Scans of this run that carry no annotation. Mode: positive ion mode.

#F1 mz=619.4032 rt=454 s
54.0555;5  95.0820;6  114.1292;5  119.9422;7  137.1169;5  147.1110;5  177.0166;5  199.1231;6  216.2043;5  269.2327;5  277.1405;5  289.1998;7  301.1886;5  303.1943;6  306.2063;6  317.1761;9  320.6872;5  325.2018;8  341.1802;100  342.1807;20  343.1793;16  350.1683;5  359.1888;7  367.2500;5  479.7675;5  560.3052;5  604.9807;5  617.3536;10

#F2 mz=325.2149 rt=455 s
96.9836;4  161.0534;5  172.1154;8  199.0643;5  208.9446;5  213.0787;5  223.1689;4  237.9659;3  246.9338;6  255.2053;4  261.1050;4  261.1468;4  261.9193;5  279.0822;5  279.2286;4  283.8704;5  286.3235;4  288.3206;4  307.2173;4  308.1354;5  311.9552;4  322.1932;5  323.1463;5  323.1980;77  325.2122;100

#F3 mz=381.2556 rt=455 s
89.9540;7  103.0740;7  105.9775;6  108.9962;7  129.0634;6  139.1074;7  203.1454;6  212.1095;6  221.8567;6  225.1414;5  247.2623;6  260.0769;6  269.2361;5  287.2335;6  289.2487;6  299.8871;5  301.2041;21  313.1797;7  317.1874;5  322.1753;5  341.1550;5  341.1807;5  341.2175;6  344.6931;8  347.1926;6  352.8102;8  379.2850;6  381.2546;100

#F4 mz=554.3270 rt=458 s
95.0859;6  131.0767;7  147.1207;7  149.0902;11  149.1701;6  150.1032;10  174.0920;6  207.0901;6  249.1152;6  251.1707;6  253.1586;6  267.1436;6  279.2296;7  301.2223;6  313.1197;6  320.1529;6  323.1929;15  324.1985;9  335.1929;9  371.2886;6  411.1646;6  431.7638;7  435.9009;6  488.7105;6  529.4993;6  551.3289;6  551.3840;6  554.3268;100

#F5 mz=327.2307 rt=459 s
65.9261;2  99.9777;2  121.1002;2  129.0182;2  135.1131;2  141.0861;3  167.0075;2  187.1511;2  190.0840;2  192.1696;2  198.9463;2  201.1363;2  217.1536;2  221.9278;2  253.8018;2  255.2307;2  257.2281;2  262.1157;2  265.2149;2  266.2141;3  285.1124;2  286.3167;2  308.2472;2  317.1758;2  321.9717;2  325.1667;2  325.2137;38  327.2310;100

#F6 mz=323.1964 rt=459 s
106.0697;5  135.0506;4  145.0928;5  172.1127;4  177.1624;4  205.8691;5  223.1748;6  225.0787;5  226.9517;5  243.0808;4  259.2333;5  264.2078;5  272.7877;6  277.1174;5  279.0988;5  281.2408;8  287.1270;6  305.2431;12  321.1611;4  321.6539;6  323.1955;100

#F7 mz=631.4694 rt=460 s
166.0674;5  170.1029;5  192.8433;5  196.9889;4  203.1396;4  216.1195;5  259.0724;7  298.2316;4  317.1773;6  323.1924;7  324.1986;4  325.2131;14  325.2583;5  326.2177;14  327.2292;100  328.2292;25  329.2344;13  330.2341;7  331.2227;26  343.2282;4  345.2277;7  348.2026;4  356.1395;5  357.2505;4  493.0982;5  600.7344;4  629.4537;13  631.4647;10

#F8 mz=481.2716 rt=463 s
118.0841;2  141.1434;2  143.1271;2  166.9670;2  174.0078;2  178.9957;2  223.0627;2  256.0782;2  256.1622;2  257.2324;2  267.1414;2  281.9199;2  316.8369;2  322.2480;2  323.2563;2  332.3220;2  347.1989;2  359.4405;2  367.1410;2  393.4356;2  398.7869;2  425.9996;2  449.2410;2  450.2379;2  451.9203;2  471.4968;2  478.1233;2  481.2716;100

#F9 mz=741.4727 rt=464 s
78.9107;10  117.0526;14  121.1073;13  199.0819;9  237.1508;11  283.3386;10  285.1236;10  290.1720;13  303.1437;9  309.1296;10  318.2058;12  323.1914;13  325.2096;9  335.1689;10  341.1967;10  352.1166;13  437.2085;11  482.2770;13  531.3672;12  532.3586;11  533.3556;10  571.1592;10  616.3793;10  628.3920;37  738.5920;11  739.6393;11  739.6992;12  741.4796;100

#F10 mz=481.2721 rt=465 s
90.9746;6  96.0824;5  113.0648;7  148.0811;6  159.0772;6  168.9917;5  175.1448;6  177.1126;8  208.2150;6  254.0595;6  266.2571;5  292.2344;6  301.1956;6  315.2337;5  334.1124;6  343.1217;6  344.1400;6  347.1952;5  365.9479;7  372.1916;5  374.2062;6  386.0212;7  397.2975;6  399.0170;5  410.1455;5  478.1706;6  478.3011;6  481.2737;100

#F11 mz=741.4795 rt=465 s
152.0625;4  226.9548;6  234.1101;5  235.1203;3  288.7169;4  290.1701;6  291.1783;3  311.1235;4  323.2094;3  347.2018;4  348.2191;4  412.8262;3  437.2787;3  439.2453;3  441.2918;3  481.2568;6  531.3605;3  614.3768;6  628.3920;23  629.3994;15  630.3659;8  630.4002;8  631.3871;5  632.3560;4  641.4166;4  738.4871;4  738.5519;4  741.4818;100

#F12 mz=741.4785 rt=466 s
138.0530;2  143.0312;2  152.1552;2  234.1109;10  236.1150;2  253.1237;2  288.1516;2  290.1710;8  305.2563;2  347.1956;4  399.2596;3  424.1541;2  438.5017;2  503.3017;2  519.3007;3  531.3421;4  532.3429;2  614.3757;4  615.3472;2  615.3895;2  628.3934;71  629.3958;25  630.3958;10  641.4157;3  708.8419;2  739.4477;2  739.6282;2  741.4781;100

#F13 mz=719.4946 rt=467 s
100.1101;17  125.0968;9  166.1213;17  173.0016;10  174.1133;10  191.1060;18  194.1152;22  212.1326;10  222.1896;11  281.1273;9  297.1670;10  304.2557;10  321.1900;9  325.2112;12  337.2438;12  396.2496;10  413.2238;10  413.2617;10  421.0949;9  432.3347;9  451.3203;13  470.3286;23  488.3263;14  523.2574;10  579.4197;17  715.4650;9  716.4960;10  719.4940;100

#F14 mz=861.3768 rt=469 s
141.1452;6  184.0708;5  226.9453;6  228.0203;5  266.3179;5  349.2048;6  353.2700;5  355.1541;6  405.1414;6  409.1130;6  412.1175;5  413.2536;5  461.8513;7  462.1537;100  463.0368;7  463.1541;44  464.1467;51  465.1556;16  466.0739;5  466.1545;6  471.3651;6  481.2725;8  483.2000;5  486.5702;6  682.4084;6  792.3541;5  858.5748;5  861.3691;26

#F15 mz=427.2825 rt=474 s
70.9018;8  132.0630;8  147.1160;8  167.0076;8  173.0646;8  178.0723;9  202.8024;7  225.0609;7  236.1489;7  237.2113;7  241.0557;7  256.0628;14  287.1190;7  342.1889;9  342.2294;8  352.1229;8  361.2304;8  384.2851;68  385.1762;8  385.2845;10  386.1103;7  392.2193;8  406.0878;8  415.2673;7  424.3812;7  425.2057;7  425.3027;9  427.2858;100

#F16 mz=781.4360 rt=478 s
141.0671;3  181.0884;3  201.1192;3  309.2751;3  311.1469;5  323.1617;3  336.0787;3  341.7100;3  347.1969;5  375.0677;4  447.2672;3  448.8474;3  455.2697;3  478.0687;3  505.2008;3  509.2034;3  592.4167;4  597.4799;3  607.3439;3  624.4809;3  655.3403;3  673.9032;3  731.3738;3  748.6000;3  777.0226;3  778.5989;3  779.4931;3  781.4340;100

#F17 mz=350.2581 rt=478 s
71.0761;11  91.0540;11  112.0340;16  117.8890;12  131.0011;29  151.1429;12  167.0279;14  190.1167;12  194.1249;12  211.0382;13  215.0907;14  221.0331;14  231.1457;24  239.2332;22  257.2533;13  259.1787;12  260.3014;12  274.1698;13  295.1902;23  295.2316;13  313.2011;27  313.2760;34  314.2175;13  331.2137;18  343.0947;13  348.1801;16  348.2825;15  350.2586;100

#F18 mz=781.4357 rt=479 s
121.0674;3  181.0860;3  194.0891;4  237.0672;3  300.1940;3  373.2112;5  425.2136;5  426.2079;3  430.2105;3  450.2742;3  452.2232;4  494.2915;3  497.2702;3  510.5927;3  519.3862;3  539.2760;4  540.2869;3  593.5902;4  597.3881;3  644.2964;3  654.3683;3  690.3395;3  743.4747;3  751.4133;3  775.4708;3  777.0900;4  779.5121;5  781.4330;100

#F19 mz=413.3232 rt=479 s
70.0714;7  131.0038;4  135.0553;5  156.0281;4  158.0993;4  160.9044;5  161.1089;5  180.0029;5  185.0958;6  190.9988;5  200.0905;5  237.2174;4  257.8510;5  275.8203;5  295.1806;5  304.2628;5  311.1578;5  313.2044;4  353.2606;11  367.1887;13  368.2022;5  369.2253;5  372.2427;4  387.2568;5  409.2703;5  411.2657;5  413.3237;100

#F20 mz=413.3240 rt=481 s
105.0698;3  148.0808;4  151.0038;3  159.0066;4  179.0883;3  180.0965;3  241.1295;3  251.1299;3  252.1339;3  261.1051;3  269.1416;4  282.2754;3  298.1219;3  301.2025;4  304.2618;10  313.2750;4  332.2193;3  333.1595;3  333.9155;3  339.8221;3  347.2142;5  348.7289;3  354.1987;4  367.2007;6  368.1957;3  377.4425;3  404.8496;3  413.3249;100

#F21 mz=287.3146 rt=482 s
62.0420;18  109.1000;18  109.9978;18  133.0941;17  141.0293;31  185.0983;24  197.1300;22  200.1974;18  215.2542;20  268.7202;19  271.8022;18  272.0024;20  284.9812;22  285.1021;18  285.2277;27  285.2892;20  287.3131;100

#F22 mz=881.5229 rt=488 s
58.0254;7  226.9484;9  253.1741;7  253.2818;9  271.1298;9  276.0280;11  349.2177;8  350.2238;12  412.1938;8  468.2629;7  469.2576;17  484.3814;7  485.1746;10  485.3192;7  495.3185;8  538.3230;8  553.1744;7  557.3895;7  581.2371;7  678.3533;7  696.4200;18  718.3522;7  757.1348;7  809.5016;7  819.4264;7  838.7611;8  877.8888;9  881.5205;100

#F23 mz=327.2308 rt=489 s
91.0559;5  105.0656;5  115.0581;5  131.0786;6  131.1404;7  133.0940;5  139.9889;5  148.1096;6  151.0744;6  151.1503;5  166.0237;7  167.1102;5  171.0281;5  182.1264;6  193.0588;5  203.8549;5  214.1577;4  214.1897;5  217.1242;5  249.1528;6  252.0860;6  270.2851;4  282.2829;5  319.1315;5  325.1948;6  325.2509;5  325.2760;5  327.2292;100

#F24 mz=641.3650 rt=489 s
107.9667;4  137.1005;4  144.0875;4  183.1134;4  224.1032;3  231.0626;4  247.2401;3  263.9262;4  271.1642;4  300.1936;4  314.9778;4  327.2280;3  333.2386;21  334.2484;7  335.2349;7  337.0876;4  342.2215;4  346.2538;4  356.1947;3  390.6830;4  391.1631;3  433.2329;3  448.2025;3  571.1374;3  578.9213;4  598.4094;4  639.3413;5  641.3652;100

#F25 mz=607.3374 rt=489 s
89.9256;7  135.1204;5  136.1189;5  181.1125;6  189.1592;7  228.1374;6  254.1600;6  259.2430;9  260.1890;6  260.2146;5  260.2499;6  269.2228;7  277.1635;6  282.1931;7  287.2411;7  301.2106;6  304.2621;14  305.2563;17  327.2277;27  336.9074;6  345.2457;6  348.1563;6  368.2726;6  539.3679;7  553.2825;6  578.0022;8  604.4211;7  607.3347;100

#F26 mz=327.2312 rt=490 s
104.1354;2  104.9901;2  107.9679;2  111.1216;2  119.0784;2  135.1199;2  145.0949;2  145.1214;2  155.0856;2  170.8434;2  193.2303;2  215.1724;3  223.0468;2  227.1345;2  230.0895;2  269.2359;3  270.0431;2  272.0352;2  279.2383;2  287.1186;2  288.1075;2  301.2325;2  307.1508;2  308.7503;2  324.7235;3  325.2183;3  325.2653;2  327.2295;100

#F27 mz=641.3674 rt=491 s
75.0291;9  105.0676;10  111.0712;8  148.0854;9  149.0558;16  157.1072;8  203.9459;8  217.9254;8  223.1419;8  230.0442;9  257.1354;8  280.9637;8  333.2396;25  334.2442;18  335.2528;34  337.1090;9  337.2254;8  337.2766;9  339.2185;13  342.1516;8  351.9917;10  374.2045;22  413.1725;8  413.3061;8  503.1631;12  514.8688;8  606.9156;8  641.3665;100

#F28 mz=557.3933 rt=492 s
245.0916;3  249.1871;3  265.1399;3  283.1728;3  287.1858;2  292.1481;3  308.2851;3  314.3248;3  348.8321;2  411.8383;3  412.9295;3  444.3043;4  445.3134;4  446.3081;3  456.3171;3  461.2350;3  462.2785;3  467.6902;3  515.0807;3  525.3602;44  525.4923;3  526.3643;16  527.3737;6  543.2742;3  553.9505;3  554.3253;3  555.3192;3  557.3923;100

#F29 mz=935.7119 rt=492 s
138.1511;4  204.2329;5  215.0993;5  226.9483;10  238.1159;5  243.2630;4  257.0075;4  286.0974;4  325.2084;10  326.2072;4  327.2276;100  328.2260;33  328.3556;4  330.2431;4  345.2405;7  371.2613;4  403.3043;4  474.3550;4  593.4969;4  629.8832;5  631.4656;64  632.4764;31  633.4620;6  633.4865;5  634.4318;4  634.4739;4  745.4662;4  803.4730;4

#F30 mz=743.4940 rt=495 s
98.0037;11  181.0139;11  186.0911;11  197.1206;8  227.0901;8  234.1077;9  244.8366;8  254.1385;8  255.1898;12  260.1351;8  347.1906;14  375.7744;8  385.2196;8  402.2871;8  411.2179;9  424.2177;12  467.2916;12  488.3420;10  493.2803;9  551.7670;8  575.2987;8  613.3669;9  628.3856;8  630.4145;43  631.4145;17  688.9137;10  741.6265;8  743.4915;100

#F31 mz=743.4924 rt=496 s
117.0717;8  172.1286;6  211.0097;6  213.1312;8  226.9492;7  247.1343;7  292.1895;6  304.0132;8  347.2366;7  360.1719;7  371.1742;6  373.2091;6  379.2187;6  446.2548;6  521.1207;7  529.3353;6  534.3606;7  568.2457;7  599.1363;6  603.4016;6  630.4064;29  631.4158;10  666.0383;6  671.5919;7  699.9321;6  740.5262;6  741.4445;11  743.4969;100

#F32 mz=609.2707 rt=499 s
249.1470;8  263.1190;8  267.2155;8  286.1823;8  289.2002;8  299.0918;9  325.2623;8  327.2574;14  349.2161;9  384.9147;8  433.2462;8  459.0761;10  476.2377;19  476.2741;9  487.2253;10  489.2450;13  531.2425;11  532.2357;22  548.2847;9  549.2401;13  550.2472;10  550.3137;9  559.2403;14  577.2333;8  591.2568;17  592.2705;12  607.3318;24  609.2688;100

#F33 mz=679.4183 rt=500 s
50.9608;5  133.0986;5  168.8695;6  178.1278;5  197.1397;6  201.0741;5  205.9832;6  213.1628;5  221.1959;6  265.1953;5  266.1328;5  283.2702;8  291.6825;5  294.1213;6  299.1980;6  376.3162;9  379.2343;5  379.2886;6  401.1693;6  401.2330;7  450.2780;6  569.1706;5  572.2558;5  604.3492;5  676.8256;8  677.4470;6  677.4988;8  679.4162;100

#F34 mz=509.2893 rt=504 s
107.9827;4  120.0558;4  148.0519;4  158.0270;4  187.0325;3  189.0978;4  201.1705;3  203.0134;4  205.1932;4  207.1421;4  215.0737;4  218.0905;4  218.1141;4  229.0527;4  231.0640;6  238.1290;3  259.0737;4  259.0973;7  287.1463;3  373.2131;4  397.1674;9  438.2318;4  450.1820;4  475.7924;4  493.5853;4  506.3379;4  507.3025;3  509.2895;100

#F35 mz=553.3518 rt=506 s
104.0200;11  109.0962;9  110.0963;8  126.0875;8  149.0247;9  173.1304;9  188.0375;8  197.0567;10  235.1297;37  270.0211;9  297.1337;18  298.1250;9  299.1877;10  336.9196;9  366.8053;9  411.2788;9  419.1903;15  453.8636;8  491.2847;10  491.3507;60  492.3555;22  509.3601;11  516.2307;9  541.7297;9  544.0204;9  550.2595;10  551.2819;11  553.3553;100

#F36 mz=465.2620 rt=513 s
140.1351;6  156.1399;5  157.0175;5  170.0458;4  193.0977;5  200.0708;4  214.9158;4  217.8845;4  219.1171;4  267.1436;4  269.9485;4  271.2547;5  277.0081;6  300.0663;5  315.3035;4  326.2102;4  341.9752;6  388.2365;4  389.1703;5  400.1935;5  401.1296;4  423.1518;6  425.1438;5  426.2361;5  434.2820;4  452.2908;4  457.3331;5  465.2581;100

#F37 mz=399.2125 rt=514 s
115.9395;1  128.1449;1  137.0832;1  146.0782;1  150.0871;2  152.0695;1  156.1423;3  157.1448;1  172.0058;1  178.1196;1  210.0902;1  226.0353;1  228.2429;1  243.0748;2  243.8816;1  245.7687;1  249.1248;1  251.2087;1  297.1535;1  300.1449;1  303.2466;1  321.6505;1  329.8402;1  340.9493;1  361.1922;1  386.2589;1  391.2188;1  399.2112;100

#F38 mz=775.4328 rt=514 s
156.1429;3  399.2103;100  400.2140;22  401.2126;11

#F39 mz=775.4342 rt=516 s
100.0673;3  161.1392;5  166.0598;4  172.1310;4  183.1190;7  186.1323;4  226.9553;5  237.8830;4  261.0278;4  261.1661;4  331.1209;4  346.2134;4  347.2956;3  356.9193;4  375.9552;4  399.2104;100  399.3022;4  400.2135;22  401.2044;14  402.2036;9  426.1376;4  428.3261;4  429.1214;4  446.2123;3  455.1891;4  551.1306;4  569.2751;4  755.4557;4

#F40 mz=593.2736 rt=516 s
200.1468;9  303.2326;10  304.1934;8  305.2009;11  317.9845;10  342.1924;8  371.1968;10  437.1958;11  447.2111;9  451.2630;9  460.2255;13  486.8032;8  505.2254;11  533.2502;45  534.2593;15  535.3409;9  536.1609;9  549.2213;11  549.2586;9  561.2413;10  562.3658;8  564.2669;11  565.2809;10  573.0516;8  578.2565;13  591.2825;12  591.3416;31  593.2738;100

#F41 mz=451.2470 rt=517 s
113.0328;6  120.0535;7  128.9505;5  140.1446;8  151.0796;9  161.0914;6  172.1129;5  179.0404;6  233.1947;6  274.8594;6  295.1945;7  309.3842;5  313.0144;6  339.1199;9  341.2472;6  353.2965;6  359.4243;7  375.9014;7  381.2025;6  382.3108;5  384.2843;6  386.1691;5  407.3402;6  408.3571;7  413.1652;5  424.2584;6  449.2911;7  451.2410;100

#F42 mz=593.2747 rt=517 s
177.1679;9  186.9872;9  194.1003;8  258.1293;9  263.8750;9  282.1831;7  309.2142;9  337.1748;8  347.1253;10  415.2025;9  447.2306;9  460.2153;9  461.2224;8  468.4708;8  471.2188;7  473.2317;8  473.3468;8  499.1363;10  533.2526;24  534.2505;22  547.8793;10  565.2842;8  574.2534;7  590.3995;8  590.5494;8  591.2510;13  591.2832;11  593.2742;100

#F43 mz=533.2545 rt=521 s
201.9532;14  310.9160;12  321.7579;12  334.1267;13  340.1270;11  405.7594;11  436.6832;12  444.2224;18  459.2453;13  460.2155;22  462.2000;12  472.2333;14  477.2234;14  487.2128;11  487.2586;18  488.2295;13  500.2122;28  505.2539;15  506.2600;17  511.1601;12  515.2426;100  516.2417;54  517.2866;16  518.2268;14  526.8748;11  531.2400;19  531.3661;20  533.2533;78

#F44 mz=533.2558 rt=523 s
251.1613;5  459.2454;4  460.2367;5  471.1919;4  471.2536;8  472.2125;4  472.2458;4  473.2278;5  475.2555;4  477.2616;4  486.1988;15  487.2434;6  488.2453;6  490.2263;5  491.2492;4  500.2194;13  501.2319;11  504.2272;4  505.2694;8  506.2768;6  515.2424;57  516.2460;29  517.2415;7  518.2351;7  519.2358;5  530.3579;5  531.2397;8  533.2552;100

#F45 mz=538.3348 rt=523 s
138.0998;9  149.0583;7  211.1193;8  222.0938;7  231.1445;7  253.1428;7  258.2794;7  299.2016;8  313.1726;6  390.2743;6  403.2370;7  404.8732;7  428.4948;6  445.8717;6  489.2387;8  497.2789;6  501.6869;8  502.2353;11  503.2527;6  517.2456;10  518.2440;6  528.7624;8  534.8436;6  535.2621;9  535.3408;6  536.2747;11  536.5749;13  538.3345;100

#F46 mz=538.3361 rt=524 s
48.9174;11  122.9515;9  199.0701;9  202.1172;8  308.7474;8  319.9647;9  339.1255;10  354.3824;9  369.8410;9  373.4206;11  382.1474;8  382.2836;8  419.1253;9  442.1418;12  449.2153;10  460.7065;10  487.1989;15  490.3493;9  501.2171;10  502.2290;10  517.2573;22  518.2479;12  520.2261;8  521.2465;9  534.2498;13  535.2645;50  536.2738;21  538.3354;100

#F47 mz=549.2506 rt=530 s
120.0793;7  170.0689;7  183.8924;7  193.0061;8  195.1104;7  238.0974;8  421.2357;13  422.2371;11  430.4780;7  433.2104;9  448.2371;9  460.2330;10  461.1977;31  462.2042;15  475.2503;8  476.0686;9  476.2187;78  477.2223;32  488.2165;11  503.2436;51  515.2251;8  521.2513;30  522.2535;12  526.8228;8  528.0066;7  534.2214;10  547.3657;11  549.2463;100

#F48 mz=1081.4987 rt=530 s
226.9546;8  269.9545;6  299.9934;6  385.2611;5  414.4595;6  418.9651;5  437.1684;6  451.2705;5  465.2420;6  470.3409;5  488.4414;6  502.3682;6  515.2402;10  516.4184;6  532.2264;5  533.2540;100  533.7247;5  534.2588;68  534.9025;6  535.2606;12  537.2418;6  549.2634;10  555.2385;6  569.2311;5  593.1962;6  693.4214;6  986.4583;6  1034.9208;5

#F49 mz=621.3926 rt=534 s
113.1345;9  133.1059;8  146.0969;9  151.1287;9  195.1001;15  228.0299;8  243.0870;8  247.1283;11  252.1690;8  261.1469;11  263.1332;12  272.1641;7  301.1678;8  312.1985;8  339.2184;7  348.1684;9  359.1909;8  362.9500;8  366.2257;8  374.2329;7  463.2522;8  467.3177;7  474.8251;8  529.3299;8  575.4136;7  618.4331;10  619.4431;10  621.3885;100

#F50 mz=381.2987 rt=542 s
119.0828;5  141.0744;6  149.1313;5  159.1345;7  194.1890;6  218.1549;5  226.9548;5  255.1736;6  271.0582;7  280.1806;6  295.1954;9  313.1868;6  314.2020;6  319.3097;5  335.2879;8  339.1876;6  353.6894;7  363.3278;8  381.2971;100

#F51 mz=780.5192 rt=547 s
109.0957;8  155.0830;8  161.1212;8  188.9739;8  200.1746;12  220.9264;10  221.1364;9  249.1745;9  253.1708;9  283.2397;9  301.2254;9  417.1949;8  419.1688;9  423.2493;9  423.3412;10  424.3309;9  441.8833;8  456.2859;13  458.3373;11  468.1852;8  516.3958;8  705.4589;8  735.0640;9  746.6021;11  762.6921;9  764.3804;10  777.5604;8  780.5196;100

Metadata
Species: Cyanobacteria
MS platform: maXis
Method: maXis instrument
Study: Cyanobacterial collection Plate31
Accession: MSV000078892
